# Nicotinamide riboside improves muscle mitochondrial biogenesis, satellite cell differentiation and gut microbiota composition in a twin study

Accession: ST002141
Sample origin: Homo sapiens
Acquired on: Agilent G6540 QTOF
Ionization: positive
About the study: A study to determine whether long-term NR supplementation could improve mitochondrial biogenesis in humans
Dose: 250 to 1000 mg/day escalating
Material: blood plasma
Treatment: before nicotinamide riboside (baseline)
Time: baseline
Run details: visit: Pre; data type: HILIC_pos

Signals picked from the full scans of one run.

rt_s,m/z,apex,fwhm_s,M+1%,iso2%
28,313.238,3.0e3,2,-,-
28,541.294,3.0e3,2,-,-
28,249.206,2.5e3,3,-,-
28,541.448,2.5e3,4,-,-
28,452.249,2.5e3,3,-,-
29,183.078,1.3e4,2,-,-
29,415.212,1.1e4,2,-,-
29,512.416,9.7e3,2,-,-
29,324.202,8.9e3,2,-,-
29,315.134,8.1e3,4,-,-
29,556.442,6.7e3,3,38,-
29,239.128,5.8e3,2,-,-
29,698.359,5.5e3,2,44,-
29,716.401,5.0e3,4,-,-
29,628.354,4.8e3,2,-,-
29,163.075,4.4e3,2,-,-
29,387.194,2.5e5,2,19,3
29,471.348,4.0e4,2,28,-
29,207.160,3.8e4,2,-,-
29,431.231,3.8e4,2,36,-
29,200.165,1.6e4,2,-,-
29,431.316,1.5e4,2,27,-
29,636.358,7.4e3,2,-,-
29,437.374,5.5e3,2,-,-
29,760.432,4.6e3,2,-,-
29,331.131,4.4e3,2,-,-
29,109.101,4.3e3,4,-,-
29,764.406,4.1e3,2,39,-
29,600.469,3.4e3,3,42,-
29,848.484,2.8e3,2,-,-
29,752.372,2.8e3,5,-,-
30,182.058,2.0e4,2,-,-
30,165.031,1.2e4,2,-,-
30,338.181,1.2e4,2,15,-
30,406.206,5.6e3,2,-,-
30,587.288,5.4e3,2,-,-
30,198.148,3.3e3,3,-,-
30,485.329,2.5e3,2,-,-
30,514.286,1.0e5,2,24,6
30,655.317,2.1e4,2,40,-
30,287.148,1.0e4,2,-,-
30,436.254,8.4e3,2,-,-
30,564.300,7.4e3,2,-,-
30,762.411,7.2e3,2,-,-
30,136.112,7.2e3,12,-,-
30,470.260,4.7e3,2,-,-
30,322.186,4.5e3,2,-,-
30,591.316,4.5e3,2,-,-
30,268.174,3.1e3,2,-,-
30,512.270,3.1e3,6,-,-
30,419.228,3.0e3,2,-,-
31,266.160,3.9e4,2,15,-
31,249.134,3.7e4,2,13,-
31,547.223,3.4e3,4,-,-
31,536.271,2.9e3,2,-,-
32,473.327,2.4e4,2,30,-
32,301.119,4.2e3,4,-,-
32,284.331,3.7e3,2,-,-
32,452.214,3.4e3,2,-,-
32,561.289,2.9e3,2,-,-
32,254.161,2.8e3,2,-,-
32,369.239,2.6e3,2,-,-
32,666.334,2.4e3,3,48,-
32,410.327,6.8e3,2,-,-
32,357.279,6.4e3,2,-,-
32,396.222,6.1e3,2,-,-
32,240.145,5.7e3,2,-,-
32,223.117,5.0e3,2,-,-
33,195.088,8.6e4,2,-,-
33,211.144,1.2e4,3,21,-
33,363.217,1.0e4,2,-,-
33,289.119,5.1e3,2,-,-
33,193.144,3.4e3,3,-,-
33,582.279,2.7e3,2,-,-
34,198.053,4.8e4,2,-,-
34,181.026,3.0e4,2,-,-
34,197.129,1.5e4,2,-,-
34,589.303,1.5e4,3,37,-
34,225.064,7.7e3,2,-,-
34,370.208,7.6e3,2,-,-
35,227.176,2.8e5,4,-,-
35,597.365,2.2e4,2,39,-
35,593.334,8.0e3,2,35,-
35,595.349,5.8e3,2,-,-
35,294.110,5.3e3,2,-,-
35,442.162,3.3e3,2,-,-
35,372.348,2.5e3,2,-,-
35,114.092,3.1e6,2,6,-
35,79.054,7.1e3,2,-,-
35,96.081,6.2e3,2,-,-
35,69.070,5.4e3,2,-,-
35,776.539,4.2e3,3,54,13
36,583.256,1.8e4,2,-,-
36,210.222,5.3e3,2,-,-
36,220.147,5.0e3,2,-,-
37,158.117,1.7e4,2,-,-
37,195.114,1.4e4,2,-,-
37,430.385,3.7e3,2,-,-
37,140.107,3.6e3,2,-,-
37,333.145,1.5e4,4,18,-
37,284.171,1.3e4,2,-,-
37,267.144,1.1e4,2,-,-
37,132.102,5.3e3,3,-,-
37,402.358,3.7e3,2,-,-
37,328.198,2.6e3,2,-,-
38,460.276,1.8e4,2,-,-
38,134.060,1.3e4,2,-,-
38,146.980,4.9e3,4,-,-
38,103.955,3.5e3,4,-,-
38,665.246,1.9e4,4,42,10
38,584.263,1.8e4,3,-,-
38,585.269,1.6e4,3,27,-
38,144.102,1.6e4,2,-,-
38,144.982,9.3e3,5,-,-
38,166.159,9.1e3,2,-,-
38,144.175,6.3e3,2,-,-
38,184.206,3.7e3,4,-,-
39,100.076,2.5e4,2,-,-
39,181.073,2.0e4,4,11,-
39,876.683,6.8e3,2,59,-
39,878.698,6.0e3,2,42,-
39,538.484,5.3e3,2,-,-
39,874.668,5.1e3,2,54,-
39,872.653,4.3e3,2,-,-
39,169.098,2.5e3,3,-,-
40,792.591,2.5e5,2,47,-
40,818.606,1.0e5,2,48,-
40,790.575,6.7e4,2,-,-
40,856.584,2.7e4,2,50,-
40,854.570,2.7e4,2,55,-
40,816.591,2.7e4,2,58,-
40,848.650,1.7e4,2,-,-
40,858.599,1.7e4,2,-,-
40,850.666,1.5e4,2,51,22
40,228.232,1.2e4,3,14,-
40,860.615,1.2e4,2,47,-
40,862.631,1.1e4,2,50,-
40,846.634,1.0e4,2,52,-
40,844.620,4.1e3,2,-,-
40,880.585,3.6e3,2,-,-
40,834.602,5.7e5,2,52,-
40,794.607,5.5e5,2,50,-
40,766.576,3.8e5,2,49,-
40,836.616,2.8e5,2,43,22
40,832.586,2.7e5,2,48,-
40,768.589,2.3e5,2,39,26
40,830.570,7.8e4,2,54,-
40,130.159,5.0e4,2,-,-
40,765.562,1.5e4,2,-,-
40,828.553,7.5e3,3,-,-
41,808.586,2.0e6,2,45,-
41,806.571,1.8e6,2,48,-
41,810.601,1.7e6,2,46,23
41,1590.151,1.5e5,2,76,93
41,1588.137,9.6e4,2,95,-
41,804.555,5.1e4,4,53,-
41,1576.165,2.3e4,2,78,79
41,1550.152,1.4e4,2,79,71
41,782.572,3.3e6,2,47,-
41,784.586,2.0e6,3,43,-
41,786.603,1.5e6,3,42,16
41,780.557,7.7e5,2,50,-
41,1566.151,1.9e5,2,76,95
41,1564.137,1.4e5,2,87,-
41,742.576,5.5e4,2,45,-
41,1562.121,3.8e4,2,94,-
41,1526.145,7.5e3,2,76,-
41,428.373,5.6e3,2,-,-
41,1524.140,5.1e3,2,81,-
41,1582.185,4.2e3,2,76,-
41,1561.112,4.2e3,2,-,-
41,740.558,3.1e3,2,-,-
42,758.572,5.5e6,3,46,-
42,760.586,2.4e6,3,37,9
42,1516.138,2.6e5,2,91,103
42,1542.151,2.4e5,2,73,82
42,1540.137,1.7e5,2,88,-
42,772.588,7.6e4,2,43,-
42,1538.120,4.2e4,2,95,-
42,184.074,2.9e4,4,6,-
42,754.540,2.7e4,2,41,-
42,1530.154,1.0e4,2,-,-
42,427.362,6.1e3,2,-,-
42,125.000,5.0e3,4,-,-
42,1537.115,3.2e3,2,-,-
42,716.559,3.0e3,4,42,-
43,756.557,3.3e5,3,44,-
43,732.556,3.1e5,2,42,19
43,730.540,9.5e4,2,41,-
43,195.123,3.6e4,4,10,-
43,1514.120,3.2e4,2,93,-
43,1490.118,2.9e4,2,84,75
43,400.343,1.9e4,2,25,-
43,398.327,1.1e4,2,22,-
43,1488.103,1.1e4,2,86,-
43,720.556,9.9e3,2,35,-
43,1512.107,6.7e3,2,72,-
43,1505.143,6.4e3,2,-,-
43,1503.136,5.8e3,3,-,-
43,212.150,5.7e3,4,-,-
43,1464.100,5.3e3,2,84,60
43,272.259,3.4e3,2,-,-
43,1462.088,2.7e3,2,-,-
43,370.296,5.9e4,2,23,-
43,706.539,4.5e4,2,39,11
43,185.129,4.0e4,2,11,-
43,372.311,2.0e4,2,20,-
43,704.524,1.8e4,2,38,-
43,678.508,1.5e4,2,40,13
43,151.096,9.0e3,5,-,-
43,358.296,4.6e3,2,22,-
43,126.091,3.0e3,2,-,-
43,692.529,3.0e3,2,-,-
44,585.272,2.5e4,2,37,9
44,750.545,2.1e4,2,42,-
44,114.091,1.4e4,8,-,-
44,752.556,9.5e3,2,-,-
44,1342.836,6.2e3,2,79,72
44,749.537,5.7e3,2,-,-
44,650.477,4.2e3,2,-,-
44,1534.124,3.1e3,2,-,-
44,168.123,2.9e3,3,-,-
44,392.280,2.6e3,3,-,-
44,826.595,2.5e3,2,48,-
45,184.170,2.2e4,2,-,-
45,368.280,1.7e4,2,28,-
45,724.528,1.2e4,2,-,-
45,798.573,8.4e3,4,-,-
45,464.387,4.7e3,2,35,-
45,174.149,3.8e3,2,-,-
45,599.391,3.1e3,2,32,-
45,722.511,3.0e3,4,-,-
45,128.107,2.9e3,2,-,-
45,142.159,2.7e3,2,-,-
45,344.280,5.0e4,3,19,-
45,356.280,1.1e4,4,23,13
45,330.264,6.4e3,5,-,-
45,726.541,5.2e3,2,35,-
45,394.353,4.2e3,154,-,-
45,136.112,3.9e3,15,-,-
45,424.362,2.9e3,20,-,-
46,776.579,1.8e4,2,46,-
46,764.525,1.5e4,3,36,-
46,765.526,6.2e3,4,-,-
46,366.265,3.4e3,4,-,-
46,342.264,5.2e4,3,21,-
46,740.523,1.3e4,3,44,-
46,138.128,4.7e3,3,-,-
46,700.527,2.7e3,3,44,-
47,748.549,3.9e3,3,-,-
47,796.528,2.4e3,7,-,-
48,125.107,3.0e3,6,-,-
48,338.342,1.2e4,34,25,-
48,767.568,3.2e3,5,-,-
49,922.010,8.2e3,18,23,-
49,716.527,3.5e3,4,47,-
49,153.066,6.1e4,4,7,-
49,328.249,2.2e4,3,19,-
49,103.955,3.0e3,15,-,-
50,316.249,2.0e5,4,17,2
50,140.144,2.0e4,3,13,-
50,146.081,4.5e3,3,-,-
51,136.039,3.8e3,3,-,-
51,207.076,2.4e3,2,-,-
51,174.149,5.6e4,2,11,-
51,284.171,2.7e4,2,11,-
51,267.144,1.5e4,2,11,-
51,310.311,4.1e3,37,-,-
52,314.233,5.1e4,3,19,-
52,302.233,3.4e4,3,20,-
52,183.113,7.6e3,3,-,-
52,190.144,4.5e3,2,16,-
52,223.118,3.4e3,2,-,-
52,633.256,2.8e3,4,44,-
52,172.134,2.7e3,2,-,-
52,144.982,8.8e3,19,-,-
52,198.128,3.0e3,38,-,-
52,350.326,2.3e3,20,-,-
53,124.112,3.3e3,2,-,-
53,158.154,3.2e3,18,19,-
54,184.170,1.0e5,3,13,-
54,601.266,6.5e3,4,36,8
54,160.097,6.3e3,3,-,-
54,442.353,3.7e3,4,36,-
54,96.044,3.2e3,2,-,-
54,312.217,9.6e3,3,22,-
54,435.235,3.3e3,4,-,-
55,300.217,1.2e4,3,17,-
55,156.138,6.3e3,2,-,-
56,811.669,3.5e4,4,52,-
56,813.683,1.8e4,5,42,17
56,448.306,1.2e4,2,28,-
56,453.344,4.4e3,3,24,-
56,371.327,4.3e3,3,29,-
56,416.336,2.5e3,3,-,-
56,288.218,1.2e5,3,15,2
56,809.651,8.3e3,4,55,-
56,799.669,5.1e3,5,44,-
56,414.322,3.1e3,3,25,-
56,797.650,2.5e3,5,56,-
56,807.633,2.4e3,6,-,-
57,310.202,4.5e4,3,20,-
57,785.652,1.6e4,5,54,23
57,121.051,7.6e3,17,-,-
57,783.635,5.6e3,4,-,-
57,190.144,4.9e3,3,-,-
57,663.454,2.9e3,19,57,21
57,172.134,2.8e3,3,-,-
57,276.197,2.6e3,7,28,-
57,466.248,2.5e3,4,44,-
57,468.389,2.4e3,50,-,-
57,150.058,1.6e4,2,9,-
57,86.060,5.6e3,2,-,-
57,759.630,5.3e3,4,-,-
58,757.623,1.1e4,5,-,-
58,342.185,7.4e3,4,22,-
59,666.334,3.8e4,3,34,13
59,146.980,4.0e3,19,-,-
59,202.181,3.4e3,3,-,-
59,755.607,2.9e3,5,49,-
59,274.184,3.6e3,2,-,-
59,228.196,3.5e3,18,-,-
59,199.109,3.4e3,4,-,-
60,729.591,5.1e4,4,46,-
60,731.604,2.3e4,4,40,10
60,388.306,6.4e3,4,19,-
60,343.297,1.7e4,3,23,3
60,727.575,9.7e3,4,51,-
60,386.291,7.4e3,3,23,-
60,717.591,5.2e3,5,51,14
60,438.379,4.8e3,155,-,-
61,343.295,1.6e4,5,25,3
61,717.587,5.5e3,5,49,14
61,715.574,4.2e3,4,36,-
61,725.556,3.7e3,5,50,-
61,144.139,2.5e3,3,-,-
62,741.529,2.6e3,5,49,28
62,703.576,3.0e5,5,39,9
62,1404.126,2.5e3,4,78,-
63,701.560,1.3e5,4,42,-
63,286.202,1.3e5,3,16,3
63,61.039,2.8e4,3,-,-
63,121.071,4.8e3,2,-,-
63,184.073,4.0e3,7,-,-
63,1406.141,3.1e3,4,84,37
63,180.066,3.1e3,3,-,-
63,687.542,2.9e3,4,47,-
64,689.559,3.0e4,4,42,11
64,418.207,4.4e3,3,33,-
65,675.544,1.1e5,4,38,9
66,673.527,2.1e4,4,40,-
67,414.300,8.7e3,4,32,5
67,360.274,7.0e3,3,19,-
67,142.123,4.8e3,6,-,-
67,661.527,4.7e3,4,44,14
67,587.286,5.8e3,4,31,12
67,494.358,5.4e3,4,35,-
68,432.311,1.5e4,5,25,6
68,647.512,1.4e4,4,39,8
68,450.321,1.1e4,4,25,-
68,120.066,4.1e3,4,-,-
69,139.050,1.0e4,3,-,-
69,144.982,8.0e3,17,-,-
69,272.186,5.2e3,4,21,-
69,284.186,2.9e3,4,27,-
70,626.302,3.8e3,3,23,-
70,260.186,2.3e4,3,17,-
70,192.160,1.9e4,2,9,-
70,508.376,7.5e3,4,29,-
70,103.955,2.5e3,17,-,-
71,550.386,3.3e3,4,33,-
71,506.361,7.4e3,4,32,-
71,619.481,3.2e3,4,55,12
72,568.339,1.3e4,3,30,-
72,570.355,8.7e3,4,32,-
72,146.980,4.2e3,17,-,-
73,544.341,8.7e4,4,29,-
73,526.431,3.4e3,37,-,-
73,524.372,2.8e5,4,27,5
73,546.354,3.0e4,4,27,-
73,595.349,7.8e3,6,35,13
73,1067.703,3.8e3,3,55,-
73,496.420,2.3e3,33,-,-
74,1003.707,2.7e3,3,46,-
74,522.357,3.9e5,3,27,-
74,480.345,7.5e4,4,28,4
74,1045.719,1.2e4,3,50,-
74,1001.693,4.3e3,2,43,-
74,591.317,2.6e3,4,34,-
75,542.324,1.6e4,4,33,-
75,1043.702,9.4e3,4,58,-
76,592.470,4.0e3,4,43,26
76,510.356,1.7e4,4,27,6
76,1041.685,7.4e3,6,61,-
76,118.123,3.7e3,2,-,-
77,520.341,4.1e5,4,27,-
78,1015.673,3.7e4,3,53,29
78,552.401,7.1e3,4,30,7
78,508.340,3.1e3,4,-,-
78,496.341,1.2e6,3,25,4
